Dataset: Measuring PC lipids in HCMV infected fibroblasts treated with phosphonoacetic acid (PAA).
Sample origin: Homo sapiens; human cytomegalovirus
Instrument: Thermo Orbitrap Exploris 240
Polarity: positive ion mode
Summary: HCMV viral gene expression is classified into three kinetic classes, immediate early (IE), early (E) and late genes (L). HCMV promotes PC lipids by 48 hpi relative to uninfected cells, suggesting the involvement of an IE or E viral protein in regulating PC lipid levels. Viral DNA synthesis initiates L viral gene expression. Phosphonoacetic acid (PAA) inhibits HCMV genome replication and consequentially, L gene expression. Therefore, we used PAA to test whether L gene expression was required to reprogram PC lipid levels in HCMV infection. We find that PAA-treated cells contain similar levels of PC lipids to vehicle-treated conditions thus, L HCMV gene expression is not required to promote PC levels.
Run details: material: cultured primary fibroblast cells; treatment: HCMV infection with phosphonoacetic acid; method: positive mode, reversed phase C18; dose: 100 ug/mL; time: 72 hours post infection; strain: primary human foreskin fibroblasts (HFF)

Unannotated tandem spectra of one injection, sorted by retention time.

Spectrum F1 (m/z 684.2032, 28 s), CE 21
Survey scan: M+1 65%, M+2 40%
#MZ,rel. int.
73.0469,7.3
93.0301,4.0
125.0977,4.0
221.0841,7.9
225.0429,6.4
239.0950,7.1
299.0620,4.9
341.0183,11.3
355.0694,33.0
359.0285,28.0
429.0886,38.2
470.8654,4.0
489.0535,4.3
684.2020,100.0

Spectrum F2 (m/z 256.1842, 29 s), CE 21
#MZ,rel. int.
86.0324,1.6
103.8776,1.9
126.9110,1.5
145.1272,1.7
194.0093,14.4
256.1842,100.0

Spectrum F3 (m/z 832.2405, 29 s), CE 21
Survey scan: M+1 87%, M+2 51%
#MZ,rel. int.
122.9835,7.0
149.0452,10.4
221.0845,12.8
239.0946,15.3
281.0512,15.9
299.0621,21.0
341.0168,8.7
355.0697,68.5
406.7856,7.6
415.0393,9.9
429.0887,7.6
523.7967,6.2
789.7421,6.8
832.2396,100.0

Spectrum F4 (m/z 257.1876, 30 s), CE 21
#MZ,rel. int.
157.1480,10.9
170.0381,12.8
183.0431,10.1
195.0128,13.4
257.1876,100.0

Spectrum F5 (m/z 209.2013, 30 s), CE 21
#MZ,rel. int.
149.0232,2.7
209.2012,100.0

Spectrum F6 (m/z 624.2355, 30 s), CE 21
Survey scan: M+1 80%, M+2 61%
#MZ,rel. int.
67.0611,29.7
149.0454,43.2
221.0847,46.1
239.0952,66.6
255.3129,28.1
295.1038,36.6
624.2353,100.0

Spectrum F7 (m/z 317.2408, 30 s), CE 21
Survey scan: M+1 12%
#MZ,rel. int.
50.8019,22.3
51.4829,22.7
51.7336,21.2
77.2651,22.0
92.2061,21.2
100.1967,25.1
101.3054,22.8
102.1277,100.0
128.3662,24.2
132.6342,23.1
134.6557,21.6
167.7998,22.3
179.2624,22.5
254.6701,24.4

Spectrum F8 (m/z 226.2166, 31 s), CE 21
#MZ,rel. int.
83.8986,12.2
90.9767,25.0
146.8885,10.7
149.8235,10.4
154.1589,22.0
203.0851,65.0
226.2168,100.0

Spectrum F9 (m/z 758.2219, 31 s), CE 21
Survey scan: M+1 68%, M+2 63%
#MZ,rel. int.
149.0451,8.8
167.0549,4.5
202.0888,5.1
221.0849,7.0
225.0433,7.7
239.0947,5.8
281.0508,16.1
299.0620,36.1
355.0713,15.7
359.0289,17.6
415.0369,11.5
429.0880,13.9
503.1075,12.9
758.2221,100.0

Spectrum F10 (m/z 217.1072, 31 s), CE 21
#MZ,rel. int.
119.9470,6.8
155.0706,18.2
173.0807,15.8
217.1062,100.0

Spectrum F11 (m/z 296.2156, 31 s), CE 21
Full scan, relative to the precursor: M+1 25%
#MZ,rel. int.
90.9766,11.6
125.1073,21.4
144.8873,5.7
150.1891,5.2
202.0780,34.7
203.0856,5.8
207.1855,34.1
269.9756,5.9
296.2154,100.0

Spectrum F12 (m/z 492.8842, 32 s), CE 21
#MZ,rel. int.
61.9906,9.5
93.9352,9.5
102.1277,100.0
103.0443,12.1
103.1310,10.9
158.9641,21.9
202.0779,55.8
221.8561,10.8
312.7286,9.1
370.8741,10.2
492.8857,13.2

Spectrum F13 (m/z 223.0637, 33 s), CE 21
#MZ,rel. int.
115.9507,13.4
149.0230,39.4
193.9073,14.9
202.0780,94.1
223.0638,100.0

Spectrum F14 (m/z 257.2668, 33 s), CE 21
#MZ,rel. int.
50.9451,7.5
109.0359,7.3
202.0775,36.8
257.2669,100.0

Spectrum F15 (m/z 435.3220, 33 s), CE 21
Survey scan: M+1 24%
#MZ,rel. int.
135.1760,18.4
194.0192,19.2
202.0778,100.0
418.9809,19.4

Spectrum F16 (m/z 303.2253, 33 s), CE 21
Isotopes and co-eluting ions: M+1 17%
#MZ,rel. int.
102.1279,46.2
115.0527,15.3
133.8787,15.1
136.1495,14.3
138.9284,15.4
192.2033,15.8
202.0779,100.0
203.0853,26.5
242.0497,16.3
266.9391,17.0

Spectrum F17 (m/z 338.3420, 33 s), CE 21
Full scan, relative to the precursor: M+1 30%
#MZ,rel. int.
77.0360,10.3
103.0169,10.5
202.0778,53.7
289.9863,11.4
338.3415,100.0

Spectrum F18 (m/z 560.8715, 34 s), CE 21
#MZ,rel. int.
90.9770,20.5
141.0806,19.7
158.9639,26.9
202.0782,100.0
203.0856,27.5
440.9232,17.3
527.8918,21.2
545.6340,25.9

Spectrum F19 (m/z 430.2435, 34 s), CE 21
#MZ,rel. int.
53.0236,24.4
71.0583,25.7
95.0473,28.0
98.9842,51.9
158.9640,50.4
288.2116,24.1
319.3318,26.3
430.2436,100.0

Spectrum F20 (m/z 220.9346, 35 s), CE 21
#MZ,rel. int.
55.0629,50.9
72.9306,57.8
90.9765,100.0
110.0069,49.5
151.1128,48.7
161.0957,64.9

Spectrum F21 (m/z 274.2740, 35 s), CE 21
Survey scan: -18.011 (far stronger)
#MZ,rel. int.
53.5199,12.5
54.2264,15.9
95.2186,11.9
99.0840,15.1
116.4257,15.0
159.3616,12.6
171.0625,12.0
274.2742,100.0

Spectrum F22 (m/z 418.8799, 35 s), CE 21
#MZ,rel. int.
120.0500,76.3
153.0074,88.6
157.8663,77.8
198.1183,86.3
239.9754,94.6
242.9916,100.0

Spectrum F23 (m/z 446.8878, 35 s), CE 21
#MZ,rel. int.
116.8714,11.1
130.9868,9.3
147.8350,9.0
149.0234,19.8
167.1853,11.2
203.0851,100.0

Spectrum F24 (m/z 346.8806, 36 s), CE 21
#MZ,rel. int.
75.0147,8.5
80.9477,9.5
102.9658,7.1
129.1015,7.9
141.9775,8.0
203.0851,100.0
250.0137,8.9
284.1030,9.2

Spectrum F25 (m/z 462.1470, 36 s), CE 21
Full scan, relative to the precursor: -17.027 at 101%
#MZ,rel. int.
80.0489,73.5
101.9990,72.4
140.9299,66.3
209.9089,100.0

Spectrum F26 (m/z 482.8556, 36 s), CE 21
#MZ,rel. int.
126.9831,100.0
166.2114,93.7
207.1239,91.2
228.8600,90.5

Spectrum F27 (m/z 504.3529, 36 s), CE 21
#MZ,rel. int.
134.8585,55.2
202.0888,100.0
203.8931,55.9
206.1678,54.5
238.2985,63.7
261.8907,65.9
327.1411,53.2
459.6638,54.2

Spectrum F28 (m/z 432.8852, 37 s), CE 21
#MZ,rel. int.
83.9581,95.7
98.9842,99.6
154.0900,91.0
369.1021,100.0
412.9818,86.8

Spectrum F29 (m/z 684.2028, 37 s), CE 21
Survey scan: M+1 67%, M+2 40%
#MZ,rel. int.
73.0468,5.1
84.9535,3.6
221.0843,10.0
225.0430,7.2
239.0945,6.3
281.0517,4.1
283.8873,3.4
299.0628,3.9
341.0176,12.2
347.3842,3.4
355.0700,22.8
359.0287,24.5
429.0876,33.2
684.2021,100.0

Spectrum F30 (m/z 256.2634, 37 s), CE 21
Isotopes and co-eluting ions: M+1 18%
#MZ,rel. int.
185.1583,1.4
194.0095,12.2
256.2635,100.0

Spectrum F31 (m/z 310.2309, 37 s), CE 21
#MZ,rel. int.
81.9758,23.3
83.9313,20.2
118.0157,21.8
192.7966,23.2
207.1853,73.8
310.2317,100.0

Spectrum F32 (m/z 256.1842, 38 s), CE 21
#MZ,rel. int.
55.9471,1.5
95.9677,1.4
135.8712,1.5
194.0090,14.0
256.1840,100.0

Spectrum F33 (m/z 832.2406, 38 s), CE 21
#MZ,rel. int.
149.0449,8.3
202.0536,7.0
203.0852,30.0
221.0841,13.6
239.0939,6.7
281.0516,10.4
299.0616,21.5
355.0699,45.6
359.0295,5.5
415.0352,10.7
534.0084,5.6
540.2244,5.6
733.3106,5.3
832.2396,100.0

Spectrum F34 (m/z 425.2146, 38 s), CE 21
#MZ,rel. int.
50.9443,17.3
73.8902,15.0
78.0681,14.6
139.1665,13.4
158.9641,81.8
203.0858,85.4
364.3604,14.8
425.2143,100.0

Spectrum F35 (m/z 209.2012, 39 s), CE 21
#MZ,rel. int.
52.0388,1.9
54.0368,1.8
84.0364,2.0
114.0797,2.3
127.9102,2.2
209.2012,100.0

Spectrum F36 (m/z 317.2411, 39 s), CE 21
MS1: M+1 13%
#MZ,rel. int.
50.8950,24.6
102.1278,100.0
139.8193,27.3
191.0977,29.2
201.9738,25.9
212.9231,26.9

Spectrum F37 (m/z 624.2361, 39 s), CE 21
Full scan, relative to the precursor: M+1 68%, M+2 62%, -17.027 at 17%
#MZ,rel. int.
203.0852,100.0
221.0845,26.4
269.8372,15.0
273.8881,13.5
288.0183,14.3
295.1036,24.2
624.2368,19.8

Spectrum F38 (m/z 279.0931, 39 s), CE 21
#MZ,rel. int.
52.8967,8.7
80.9478,13.4
106.0953,8.0
149.0233,100.0
167.0340,37.5
205.1550,13.5
279.0921,61.1

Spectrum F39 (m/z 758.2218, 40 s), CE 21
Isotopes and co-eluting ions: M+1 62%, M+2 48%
#MZ,rel. int.
149.0449,7.7
167.0560,3.3
221.0842,7.2
225.0433,5.9
239.0946,6.3
281.0513,13.0
299.0618,26.2
341.0169,3.8
355.0696,11.0
359.0283,18.4
415.0369,14.9
429.0878,11.8
503.1064,13.8
758.2216,100.0

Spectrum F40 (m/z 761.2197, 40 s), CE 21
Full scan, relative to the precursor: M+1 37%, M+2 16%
#MZ,rel. int.
184.0735,19.4
263.7325,8.3
298.7898,8.4
299.0619,10.1
417.0324,8.5
500.3065,8.0
533.4674,8.1
536.1014,8.5
717.3761,8.6
733.0175,8.0
761.2200,100.0

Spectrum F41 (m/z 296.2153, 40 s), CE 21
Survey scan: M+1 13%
#MZ,rel. int.
58.9760,6.1
90.9767,7.8
103.9014,6.8
125.1074,21.1
139.1696,5.9
150.0533,6.4
203.0858,38.6
207.1853,41.1
239.2932,6.3
296.2157,100.0

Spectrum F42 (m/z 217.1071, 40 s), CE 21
#MZ,rel. int.
154.9284,6.2
155.0703,18.5
173.0811,22.0
217.1062,100.0

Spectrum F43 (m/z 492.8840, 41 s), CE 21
#MZ,rel. int.
64.9775,7.4
90.9766,9.8
102.1277,100.0
158.9640,18.4
177.9925,7.7
203.0851,59.0
242.2005,7.5
272.0928,8.9
308.9355,7.7
492.8832,17.7

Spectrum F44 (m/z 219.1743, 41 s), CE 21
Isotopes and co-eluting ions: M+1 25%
#MZ,rel. int.
97.0692,4.6
219.1742,100.0

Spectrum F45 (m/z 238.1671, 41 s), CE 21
#MZ,rel. int.
124.0806,6.6
131.0854,17.4
132.0890,23.7
144.1455,7.3
176.9737,7.0
238.1671,100.0

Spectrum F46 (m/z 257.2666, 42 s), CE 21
#MZ,rel. int.
60.9284,9.2
195.0124,11.4
207.1153,7.8
257.2666,100.0

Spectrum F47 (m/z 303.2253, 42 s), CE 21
#MZ,rel. int.
102.1279,31.2
192.8091,15.3
203.0855,100.0
270.2023,18.7

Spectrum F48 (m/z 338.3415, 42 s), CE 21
#MZ,rel. int.
53.0429,8.3
59.0238,10.1
65.0502,9.1
81.9782,9.1
117.9357,8.9
139.0555,9.3
188.1872,9.6
203.0853,42.9
239.8942,8.9
251.9351,8.4
256.2615,10.9
275.1985,8.6
333.1617,10.9
338.3420,100.0

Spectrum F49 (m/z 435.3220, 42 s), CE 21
#MZ,rel. int.
50.0812,72.3
54.3527,61.2
61.4202,74.0
66.1438,74.3
68.1939,100.0
125.1123,67.9
195.9840,75.2
197.6082,85.4
230.3758,74.2
288.3674,71.3
346.5518,71.5

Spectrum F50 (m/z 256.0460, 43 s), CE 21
#MZ,rel. int.
80.0772,6.4
104.1352,7.3
116.9229,7.6
127.1152,8.5
194.0093,51.9
202.0878,6.5
221.1108,7.8
256.0461,100.0

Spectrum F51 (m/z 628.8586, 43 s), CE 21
#MZ,rel. int.
80.9229,50.6
202.0886,100.0
220.9358,46.8
249.0951,40.1
267.1781,57.5
275.2896,43.2
368.1055,42.1
542.4461,50.7

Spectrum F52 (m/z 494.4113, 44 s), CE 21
#MZ,rel. int.
57.0883,19.9
57.5074,16.5
62.3120,17.2
63.1718,17.7
65.8468,15.5
84.2197,16.4
153.7007,16.1
190.5898,16.0
203.0852,100.0
204.6927,18.6
224.6068,17.5
452.4088,15.6

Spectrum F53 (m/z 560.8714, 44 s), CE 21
#MZ,rel. int.
132.8359,18.3
146.0550,22.2
158.9644,21.5
203.0853,100.0
210.9616,19.3
211.9126,20.0
213.0880,18.3
424.8967,25.1
429.4348,17.5

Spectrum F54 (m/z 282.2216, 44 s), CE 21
#MZ,rel. int.
90.9768,21.0
99.0484,16.5
120.9082,15.0
128.1566,19.5
188.0739,16.4
202.0780,96.8
203.0843,25.5
282.2216,100.0

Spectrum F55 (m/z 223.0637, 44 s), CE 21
#MZ,rel. int.
78.1104,11.4
149.0237,16.3
202.0778,80.9
203.0810,13.4
223.0634,100.0

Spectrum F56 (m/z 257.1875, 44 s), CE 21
#MZ,rel. int.
116.8590,14.0
118.8410,13.1
146.0107,13.6
202.0778,77.0
257.1884,100.0

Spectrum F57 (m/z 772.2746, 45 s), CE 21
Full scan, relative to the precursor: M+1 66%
#MZ,rel. int.
89.9724,14.4
100.8804,17.1
150.8464,16.3
173.1239,14.7
174.8809,15.6
202.0781,100.0
203.0852,22.4
246.8636,14.1
295.1072,18.0
343.9721,16.9
360.2159,16.5
601.9528,17.8
691.9241,17.2
772.2736,41.9

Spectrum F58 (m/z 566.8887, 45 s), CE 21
#MZ,rel. int.
64.8865,15.4
161.1297,16.7
202.0777,100.0
203.0854,17.9
368.3305,15.5
375.9798,16.0
405.4390,19.4
514.8116,13.9
528.1587,16.4

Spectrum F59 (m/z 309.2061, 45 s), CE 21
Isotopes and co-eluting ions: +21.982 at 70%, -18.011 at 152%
#MZ,rel. int.
50.9173,53.9
58.9846,53.2
102.1021,60.9
191.8326,50.7
225.2684,58.6
246.7975,59.1
251.1546,55.8
273.1904,57.0
303.8610,56.9
309.2058,100.0

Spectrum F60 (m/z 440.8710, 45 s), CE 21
#MZ,rel. int.
112.9280,14.3
137.1179,14.0
202.0777,100.0
203.0834,15.1
249.0949,15.9
252.7147,12.9

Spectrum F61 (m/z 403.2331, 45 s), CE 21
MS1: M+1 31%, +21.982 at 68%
#MZ,rel. int.
65.9345,16.5
80.1070,19.6
202.0778,100.0
203.0820,23.0
234.7852,20.8
256.3097,18.4
269.7200,18.5

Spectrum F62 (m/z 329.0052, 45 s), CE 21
#MZ,rel. int.
139.0782,14.0
160.1024,13.4
202.0777,100.0
223.8592,14.8
250.8762,15.1

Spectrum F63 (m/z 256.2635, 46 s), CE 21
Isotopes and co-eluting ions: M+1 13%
#MZ,rel. int.
102.9239,1.3
128.0231,1.3
194.0096,10.6
195.0131,2.0
202.0778,5.7
211.8461,1.2
256.2635,100.0

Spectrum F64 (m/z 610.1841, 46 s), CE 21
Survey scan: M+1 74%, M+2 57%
#MZ,rel. int.
70.0121,9.9
83.9747,8.6
116.9053,8.7
148.0912,8.8
152.9370,8.0
171.2192,8.8
202.0775,65.4
277.0085,9.1
281.0539,9.3
285.0099,12.6
355.0696,84.0
435.7333,9.0
441.4950,10.0
610.1829,100.0

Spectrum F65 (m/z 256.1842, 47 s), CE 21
#MZ,rel. int.
55.9741,1.8
151.0158,2.1
165.1962,1.9
194.0093,15.3
198.9000,1.9
203.0853,14.1
256.1840,100.0

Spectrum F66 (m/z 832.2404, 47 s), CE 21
#MZ,rel. int.
138.8269,7.1
185.0597,6.4
221.0842,11.9
239.0950,8.0
281.0522,10.0
299.0614,13.9
337.0278,6.1
341.0187,7.1
355.0698,54.9
412.3306,6.9
415.0366,10.3
429.0881,6.2
449.7873,6.5
832.2394,100.0

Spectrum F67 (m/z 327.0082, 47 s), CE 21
#MZ,rel. int.
64.9062,79.7
93.1101,89.2
125.0520,100.0
304.2815,81.4

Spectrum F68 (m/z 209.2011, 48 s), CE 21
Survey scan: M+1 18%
#MZ,rel. int.
54.0062,2.3
93.9786,2.4
122.0099,2.0
122.8444,2.0
164.1322,2.4
203.0855,14.6
209.2012,100.0

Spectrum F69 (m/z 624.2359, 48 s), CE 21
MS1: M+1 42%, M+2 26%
#MZ,rel. int.
87.9383,11.8
203.0850,100.0
221.0849,19.3
295.1029,19.5
324.1723,11.5
369.1239,13.4
480.5854,12.8
563.7361,12.4
624.2340,40.4

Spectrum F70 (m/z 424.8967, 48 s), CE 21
#MZ,rel. int.
55.9893,31.9
57.9699,30.1
155.1685,31.0
158.9642,93.4
167.0057,31.3
194.8732,35.2
199.1448,33.0
424.8979,100.0

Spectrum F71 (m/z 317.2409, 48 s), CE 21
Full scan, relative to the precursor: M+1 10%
#MZ,rel. int.
62.0863,44.9
77.0694,39.4
102.1277,100.0
299.1619,70.7

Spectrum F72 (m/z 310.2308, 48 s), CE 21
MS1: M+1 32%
#MZ,rel. int.
125.1074,18.8
153.0853,19.4
207.1857,38.9
257.0911,19.4
270.8920,16.4
303.8485,17.5
310.2311,100.0

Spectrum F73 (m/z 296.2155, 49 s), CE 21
#MZ,rel. int.
83.9399,8.1
90.9767,20.0
125.1074,30.7
203.0851,64.4
207.1856,47.3
296.2154,100.0

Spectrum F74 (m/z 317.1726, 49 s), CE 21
#MZ,rel. int.
95.9923,31.7
102.1279,100.0
124.0357,30.3
272.8462,37.6
277.3042,28.8
317.1730,56.2

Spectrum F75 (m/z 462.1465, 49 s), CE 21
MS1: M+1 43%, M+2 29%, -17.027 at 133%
#MZ,rel. int.
60.0808,18.4
96.1078,14.6
97.0492,17.3
189.0172,14.8
203.0283,17.7
203.0850,100.0

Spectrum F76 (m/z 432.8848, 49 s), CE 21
#MZ,rel. int.
98.9845,97.9
111.1270,92.2
292.1264,92.7
353.7227,100.0

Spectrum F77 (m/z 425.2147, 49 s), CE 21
#MZ,rel. int.
116.8904,16.4
144.9116,15.4
158.9642,69.4
202.9816,15.2
203.0856,100.0
288.9248,17.9
425.2147,75.7

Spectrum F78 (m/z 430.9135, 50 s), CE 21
#MZ,rel. int.
158.9640,100.0
200.0134,27.6
218.8326,34.0
366.1979,34.0
395.3312,41.4
416.0536,32.2

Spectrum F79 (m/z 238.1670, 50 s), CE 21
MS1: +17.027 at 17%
#MZ,rel. int.
52.0264,5.4
104.0696,5.9
104.0954,6.0
131.0857,12.7
132.0889,15.5
238.1671,100.0

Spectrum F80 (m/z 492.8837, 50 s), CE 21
#MZ,rel. int.
102.1277,100.0
103.1310,13.8
360.3284,9.1
413.8519,9.4

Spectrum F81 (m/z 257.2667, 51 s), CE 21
#MZ,rel. int.
56.0849,8.5
206.0492,8.6
242.9981,8.0
257.2670,100.0

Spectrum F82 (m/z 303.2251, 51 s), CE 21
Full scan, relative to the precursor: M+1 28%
#MZ,rel. int.
102.1278,100.0
223.0766,51.5
225.9794,46.4
301.6830,48.3

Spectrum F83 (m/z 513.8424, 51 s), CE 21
#MZ,rel. int.
71.0467,91.9
128.8322,86.5
197.9220,77.9
234.2805,100.0

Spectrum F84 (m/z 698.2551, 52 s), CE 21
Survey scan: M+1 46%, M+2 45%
#MZ,rel. int.
119.1408,17.4
221.0847,51.2
225.0428,23.5
239.0943,38.0
295.1031,35.5
319.8670,17.1
328.3500,19.3
369.1216,33.3
400.4713,17.2
420.2809,17.2
451.9531,21.3
633.6780,18.7
698.2529,100.0

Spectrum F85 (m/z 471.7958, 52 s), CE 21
#MZ,rel. int.
63.0327,12.3
88.0492,12.5
95.9717,11.8
174.0882,13.2
203.0853,100.0
262.0191,14.5
317.1785,13.8

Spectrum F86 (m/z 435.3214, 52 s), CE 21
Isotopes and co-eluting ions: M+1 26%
#MZ,rel. int.
318.8423,100.0
368.9859,94.6
385.4281,98.1
389.4312,82.4

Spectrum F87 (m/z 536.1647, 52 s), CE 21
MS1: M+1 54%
#MZ,rel. int.
80.0566,23.1
118.1601,25.9
247.8891,35.2
299.0616,46.5
379.4575,27.1
536.1652,100.0

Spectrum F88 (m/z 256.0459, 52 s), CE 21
#MZ,rel. int.
56.9404,6.4
58.0569,6.2
58.9992,7.0
59.9419,7.8
185.0643,7.0
194.0094,54.9
203.0854,43.6
213.8797,6.9
256.0461,100.0

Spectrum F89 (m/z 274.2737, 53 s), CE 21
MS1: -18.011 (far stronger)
#MZ,rel. int.
60.9772,10.4
65.0808,10.0
180.8484,10.2
274.2740,100.0

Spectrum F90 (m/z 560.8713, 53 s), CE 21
#MZ,rel. int.
61.8832,77.8
66.9198,80.2
88.7799,64.2
103.6390,67.8
104.5127,73.6
113.7844,68.1
132.4428,72.9
158.9641,100.0
210.5526,68.1
223.4621,73.9
248.2929,73.9
279.5468,77.8

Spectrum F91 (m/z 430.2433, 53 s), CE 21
#MZ,rel. int.
66.9575,34.2
77.1043,31.2
98.9845,53.3
102.9351,36.5
158.9643,100.0
215.9129,35.5
282.0915,47.7
282.1375,45.4
397.3348,43.8
430.2417,64.6
